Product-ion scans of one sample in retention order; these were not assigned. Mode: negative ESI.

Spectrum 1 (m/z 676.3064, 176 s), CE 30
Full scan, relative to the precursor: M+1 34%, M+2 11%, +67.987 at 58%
{"mass": [112.9855],
 "I": [999]}

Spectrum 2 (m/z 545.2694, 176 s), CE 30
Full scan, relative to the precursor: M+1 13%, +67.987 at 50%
{"mass": [130.0248,152.9959,196.0380,218.0629,231.8045,271.7697,279.2325,280.2366,326.6679,338.1382,362.3305,365.3179,409.2993,477.2820],
 "I": [55,82,53,55,54,54,366,999,52,64,56,55,61,113]}

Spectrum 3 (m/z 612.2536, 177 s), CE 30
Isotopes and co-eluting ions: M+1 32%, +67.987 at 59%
{"mass": [116.9283,152.9952,279.2330,408.2954,476.2778,486.2864,544.2678],
 "I": [47,52,999,54,360,116,45]}

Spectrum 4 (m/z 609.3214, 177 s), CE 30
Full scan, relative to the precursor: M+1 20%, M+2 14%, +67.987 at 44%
{"mass": [112.9856,113.9886,206.9993,208.8681,485.2823,486.2863,510.9761,517.3661],
 "I": [999,98,46,44,116,319,42,46]}

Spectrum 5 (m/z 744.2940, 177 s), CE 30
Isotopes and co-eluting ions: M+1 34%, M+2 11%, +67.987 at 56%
{"mass": [112.9855,180.9729],
 "I": [999,82]}

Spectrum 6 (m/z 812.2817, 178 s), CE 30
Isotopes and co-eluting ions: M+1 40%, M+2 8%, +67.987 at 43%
{"mass": [102.8907,112.9855,148.8102,148.8189,148.8259,148.8347,148.8428,148.8511,148.8587,148.8755,180.9730,248.9610,271.7371,485.2830],
 "I": [64,999,101,106,193,325,181,154,72,66,189,121,68,160]}

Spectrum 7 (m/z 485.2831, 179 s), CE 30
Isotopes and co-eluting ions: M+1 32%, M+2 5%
{"mass": [485.2003,485.2830,485.3660],
 "I": [6,999,6]}

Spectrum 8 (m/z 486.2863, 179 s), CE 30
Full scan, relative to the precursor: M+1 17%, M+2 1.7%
{"mass": [173.4852,486.2862],
 "I": [14,999]}

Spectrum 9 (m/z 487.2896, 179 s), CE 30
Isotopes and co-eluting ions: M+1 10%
{"mass": [392.6859,406.7902,487.2891],
 "I": [20,20,999]}

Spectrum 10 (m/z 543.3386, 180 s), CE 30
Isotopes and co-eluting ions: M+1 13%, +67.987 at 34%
{"mass": [198.2386,243.2353,255.2330,256.2365,257.2396,258.2426,258.2553,339.1996,407.2915,483.3171,485.2857],
 "I": [56,69,459,999,524,344,63,200,684,138,114]}

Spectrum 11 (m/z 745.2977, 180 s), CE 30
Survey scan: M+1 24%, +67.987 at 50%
{"mass": [90.0904,112.9855,113.9888,163.0937,180.9737,203.7755,232.0982,254.0981,463.2441,720.1071],
 "I": [126,999,161,112,129,120,120,121,132,154]}

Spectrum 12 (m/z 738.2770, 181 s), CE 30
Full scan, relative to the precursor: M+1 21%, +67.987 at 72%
{"mass": [95.9414,146.9612,174.9561,175.0115,184.9481,236.1187,257.0992,288.8134,312.0669,364.6635,476.2771,592.9622],
 "I": [54,95,999,56,51,53,53,63,64,57,74,54]}

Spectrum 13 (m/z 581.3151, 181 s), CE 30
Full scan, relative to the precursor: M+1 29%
{"mass": [485.2828],
 "I": [999]}

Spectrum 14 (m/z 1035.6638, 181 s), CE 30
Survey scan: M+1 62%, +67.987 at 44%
{"mass": [79.9824,96.0317,145.0186,248.2102,255.2333,266.9623,407.1141,480.3095],
 "I": [68,58,68,65,999,63,96,400]}

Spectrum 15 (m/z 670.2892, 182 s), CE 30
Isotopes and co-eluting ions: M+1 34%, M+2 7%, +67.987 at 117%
{"mass": [146.9613,148.8130,148.8212,148.8296,148.8387,148.8465,148.8549,148.8629,148.9483,174.9561,279.2335,476.2786,511.6870,646.0640],
 "I": [366,128,202,347,232,187,110,69,70,999,79,68,68,75]}

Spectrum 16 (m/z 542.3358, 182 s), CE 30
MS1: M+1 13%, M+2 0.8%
{"mass": [255.2332,256.2365,257.2395,482.3161],
 "I": [999,934,913,195]}

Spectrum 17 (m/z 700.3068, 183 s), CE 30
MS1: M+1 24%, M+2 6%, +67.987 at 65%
{"mass": [112.9855,131.8551,198.8410,407.0048,510.7809],
 "I": [999,82,79,122,92]}

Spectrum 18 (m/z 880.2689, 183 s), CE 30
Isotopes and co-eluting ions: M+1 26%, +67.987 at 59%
{"mass": [77.8800,112.9857,133.9847,180.9726,248.9608,489.5975,743.3408,745.6611],
 "I": [128,999,112,198,314,132,142,130]}

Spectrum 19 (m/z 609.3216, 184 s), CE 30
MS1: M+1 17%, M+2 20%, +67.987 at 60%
{"mass": [110.9437,112.9855,255.2326,274.3416,309.1769,485.2835,486.2847],
 "I": [42,999,64,50,46,78,205]}

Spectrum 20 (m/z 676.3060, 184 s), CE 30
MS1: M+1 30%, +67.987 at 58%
{"mass": [112.9855],
 "I": [999]}

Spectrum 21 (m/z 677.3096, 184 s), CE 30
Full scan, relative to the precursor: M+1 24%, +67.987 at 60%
{"mass": [75.9705,79.9611,112.9855,264.1169,401.7296,407.6591,407.7363,418.1549,436.1551],
 "I": [58,63,999,61,63,72,71,68,61]}

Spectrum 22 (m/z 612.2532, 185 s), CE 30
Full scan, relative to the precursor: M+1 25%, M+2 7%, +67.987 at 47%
{"mass": [78.1046,79.0335,112.9854,180.8316,279.2330,280.0208,408.2957,476.2780,486.2858,544.2657,577.3275],
 "I": [41,43,61,47,999,48,72,375,148,129,51]}

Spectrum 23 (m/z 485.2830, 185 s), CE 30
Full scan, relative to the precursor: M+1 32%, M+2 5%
{"mass": [485.2007,485.2829,485.3472,485.3653],
 "I": [6,999,6,6]}

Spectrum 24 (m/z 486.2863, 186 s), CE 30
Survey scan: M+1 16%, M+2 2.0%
{"mass": [173.4872,470.2556,486.2863],
 "I": [22,6,999]}

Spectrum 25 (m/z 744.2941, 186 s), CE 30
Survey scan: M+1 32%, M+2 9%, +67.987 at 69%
{"mass": [81.1056,112.9855,114.9409,116.0638,170.0797,180.9735,367.3934,375.0954,479.2901,726.8290],
 "I": [42,999,42,40,50,148,41,45,41,40]}

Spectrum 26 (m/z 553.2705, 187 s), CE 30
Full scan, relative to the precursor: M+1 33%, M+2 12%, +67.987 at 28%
{"mass": [102.1087,112.9856,211.8965,268.2375,474.2496,485.2829,507.3262],
 "I": [40,40,44,48,47,999,63]}

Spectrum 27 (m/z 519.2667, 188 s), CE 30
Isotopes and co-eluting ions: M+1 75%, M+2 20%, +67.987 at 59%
{"mass": [127.0509,145.0615,365.2815,383.2917],
 "I": [48,51,53,999]}

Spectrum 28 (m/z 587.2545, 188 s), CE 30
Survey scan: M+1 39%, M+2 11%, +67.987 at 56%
{"mass": [112.9853,145.0616,383.2916],
 "I": [40,41,999]}

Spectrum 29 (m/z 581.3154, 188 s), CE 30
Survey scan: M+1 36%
{"mass": [197.8669,387.0503,449.2336,467.2439,485.2829],
 "I": [41,44,64,328,999]}

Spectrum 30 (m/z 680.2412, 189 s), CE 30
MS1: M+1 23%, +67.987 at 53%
{"mass": [107.9400,111.9898,112.9854,137.0242,148.1325,216.1896,232.2136,241.9865,256.9704,279.2327,476.2779,544.2645,629.4854],
 "I": [120,159,169,114,128,153,125,121,166,999,646,208,119]}

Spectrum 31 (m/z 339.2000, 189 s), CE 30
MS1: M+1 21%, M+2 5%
{"mass": [75.1031,78.9325,156.1839,183.0123,184.0192,223.0827,291.2338,295.2641,339.2001],
 "I": [8,9,9,22,18,10,10,23,999]}

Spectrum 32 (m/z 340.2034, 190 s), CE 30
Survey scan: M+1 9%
{"mass": [127.0754,148.8090,148.8326,148.8445,163.9719,174.1714,340.2032],
 "I": [50,72,309,112,52,51,999]}

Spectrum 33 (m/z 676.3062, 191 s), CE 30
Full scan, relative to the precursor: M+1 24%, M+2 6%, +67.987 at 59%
{"mass": [78.9348,112.9855,124.8855,175.2287,190.1824,239.8881,314.0490,354.1867,411.4873,444.0453,610.9557,644.1105],
 "I": [45,999,52,42,41,48,48,48,48,53,42,56]}

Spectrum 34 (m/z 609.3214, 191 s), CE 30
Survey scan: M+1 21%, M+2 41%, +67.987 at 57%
{"mass": [82.0491,112.9853,124.8390,133.0795,264.9853,486.2873],
 "I": [129,999,123,121,141,585]}

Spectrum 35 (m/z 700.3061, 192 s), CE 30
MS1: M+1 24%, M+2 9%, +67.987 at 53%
{"mass": [105.1208,112.9856,129.0656,138.8481,299.9503,400.1982,424.5182],
 "I": [153,999,169,189,175,186,155]}

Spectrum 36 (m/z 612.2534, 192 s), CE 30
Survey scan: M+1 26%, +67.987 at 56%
{"mass": [135.9161,174.0791,241.8616,279.2334,340.8767,361.0719,475.2260,476.2767,544.2646],
 "I": [95,86,82,999,104,100,95,451,164]}

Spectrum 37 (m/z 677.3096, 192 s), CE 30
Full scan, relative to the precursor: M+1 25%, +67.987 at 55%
{"mass": [112.9855,148.8323,148.8483,175.9892,190.8028,418.6868,421.8571,674.0307],
 "I": [999,920,409,171,166,179,192,194]}

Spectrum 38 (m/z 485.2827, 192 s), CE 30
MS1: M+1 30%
{"mass": [485.2011,485.2827,485.3658],
 "I": [6,999,7]}

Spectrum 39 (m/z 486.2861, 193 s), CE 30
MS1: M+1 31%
{"mass": [79.1148,173.4834,173.4930,204.9088,486.2863],
 "I": [5,16,15,6,999]}

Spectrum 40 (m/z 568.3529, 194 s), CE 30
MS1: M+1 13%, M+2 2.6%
{"mass": [281.2488,282.2522,283.2551,508.3319],
 "I": [838,912,999,178]}

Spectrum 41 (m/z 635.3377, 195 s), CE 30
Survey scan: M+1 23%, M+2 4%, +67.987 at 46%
{"mass": [112.9855,113.9887],
 "I": [999,48]}

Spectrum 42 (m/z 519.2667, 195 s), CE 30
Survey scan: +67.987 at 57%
{"mass": [88.1200,127.0510,174.1335,225.7683,310.1458,383.2917],
 "I": [44,64,41,45,51,999]}

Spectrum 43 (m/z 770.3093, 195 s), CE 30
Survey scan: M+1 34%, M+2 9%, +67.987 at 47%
{"mass": [112.9855,180.9732],
 "I": [999,103]}

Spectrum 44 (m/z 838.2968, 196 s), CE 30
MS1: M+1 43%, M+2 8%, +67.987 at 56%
{"mass": [112.9855,148.8119,148.8191,148.8280,148.8377,148.8460,148.8544,148.8627,180.9726,198.8618,248.9599,274.2970,384.9569,667.0401],
 "I": [999,86,123,185,204,146,87,64,102,54,99,56,57,64]}

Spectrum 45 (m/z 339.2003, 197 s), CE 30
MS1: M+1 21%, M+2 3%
{"mass": [104.0543,109.9197,114.9159,181.0720,183.0119,222.0470,232.9548,236.2176,250.1426,277.2538,339.2000],
 "I": [18,18,18,28,36,22,19,22,18,31,999]}

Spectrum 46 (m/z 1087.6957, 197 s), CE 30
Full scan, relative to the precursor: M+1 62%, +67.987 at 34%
{"mass": [281.2488,506.3257],
 "I": [999,443]}

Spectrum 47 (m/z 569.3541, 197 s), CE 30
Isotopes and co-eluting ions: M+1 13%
{"mass": [281.2487,282.2521,283.2550,284.2582,509.3333],
 "I": [442,999,604,476,196]}

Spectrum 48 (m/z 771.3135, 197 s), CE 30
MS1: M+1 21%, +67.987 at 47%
{"mass": [110.8594,112.9855,151.9510,233.0851,257.0132,277.8515,350.7592,355.1971,392.9647,406.9055,552.3661,605.3682],
 "I": [80,999,80,85,82,78,72,71,63,69,69,70]}

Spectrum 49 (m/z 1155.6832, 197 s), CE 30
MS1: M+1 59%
{"mass": [112.9855,129.0435,136.8564,158.2076,165.1104,181.9123,184.9727,205.1143,223.8323,281.2487,286.8177,506.3254,790.5995],
 "I": [999,82,83,97,77,81,90,90,87,227,106,260,100]}

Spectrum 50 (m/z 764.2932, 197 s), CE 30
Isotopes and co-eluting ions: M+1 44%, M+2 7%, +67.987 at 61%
{"mass": [146.9608,148.8078,148.8146,148.8222,148.8296,148.8382,148.8452,148.8529,148.8669,174.9561,251.9240,399.8502,486.0280],
 "I": [108,60,101,106,183,125,107,86,51,999,46,42,40]}

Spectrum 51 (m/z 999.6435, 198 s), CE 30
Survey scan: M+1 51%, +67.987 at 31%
{"mass": [281.2488,478.2941],
 "I": [999,169]}

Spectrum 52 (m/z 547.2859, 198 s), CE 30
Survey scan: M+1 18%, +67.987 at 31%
{"mass": [281.2489,282.2523,479.3003],
 "I": [350,999,92]}

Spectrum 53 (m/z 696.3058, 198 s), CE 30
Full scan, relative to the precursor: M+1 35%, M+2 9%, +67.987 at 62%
{"mass": [146.9611,174.9561],
 "I": [370,999]}

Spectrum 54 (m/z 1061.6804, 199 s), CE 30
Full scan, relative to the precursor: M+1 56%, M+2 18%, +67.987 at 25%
{"mass": [153.8376,175.8531,182.1678,204.8669,208.2183,213.9518,255.2329,281.2488,402.9785,480.3102,506.3253,881.2284],
 "I": [71,80,79,83,94,99,533,999,82,584,349,107]}

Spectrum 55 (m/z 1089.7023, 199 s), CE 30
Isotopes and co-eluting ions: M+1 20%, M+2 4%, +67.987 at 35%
{"mass": [120.9214,208.7944,262.2201,281.2488,282.2520,283.2552,410.3521,425.9579,454.7012,506.3257,507.3298,508.3323,744.4398,935.9019],
 "I": [86,82,82,999,844,197,84,95,82,213,417,173,91,100]}

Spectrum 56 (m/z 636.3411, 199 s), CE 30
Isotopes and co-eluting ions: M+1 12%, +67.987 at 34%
{"mass": [79.0849,112.9855,113.9888,114.9895,281.2487,289.8647,521.4683],
 "I": [96,999,109,204,94,87,86]}

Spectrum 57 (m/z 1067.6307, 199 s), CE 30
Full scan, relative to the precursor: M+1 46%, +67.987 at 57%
{"mass": [281.2488,478.2943],
 "I": [999,383]}

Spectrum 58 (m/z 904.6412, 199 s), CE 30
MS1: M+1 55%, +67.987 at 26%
{"mass": [112.8429,116.8431,145.0621,148.8084,148.8180,148.8267,148.8367,148.8462,148.8554,148.8640,383.2918,383.3181,408.7364,452.8610],
 "I": [63,65,76,109,115,182,257,161,128,77,999,69,62,69]}

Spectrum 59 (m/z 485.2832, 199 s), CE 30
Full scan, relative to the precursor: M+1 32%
{"mass": [485.2830],
 "I": [999]}

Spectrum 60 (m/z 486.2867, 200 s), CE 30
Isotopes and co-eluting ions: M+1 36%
{"mass": [89.0186,174.1196,197.9696,256.1331,301.1160,400.1193,486.2863],
 "I": [9,7,7,9,9,10,999]}

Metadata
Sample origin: Helicoverpa armigera
MS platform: Thermo Fusion Tribrid Orbitrap
This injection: method: negative mode; material: whole larvae; treatment: artificial diet (control); time: mid response (12-24 h); medium: artificial diet; sample source: Mid
Study: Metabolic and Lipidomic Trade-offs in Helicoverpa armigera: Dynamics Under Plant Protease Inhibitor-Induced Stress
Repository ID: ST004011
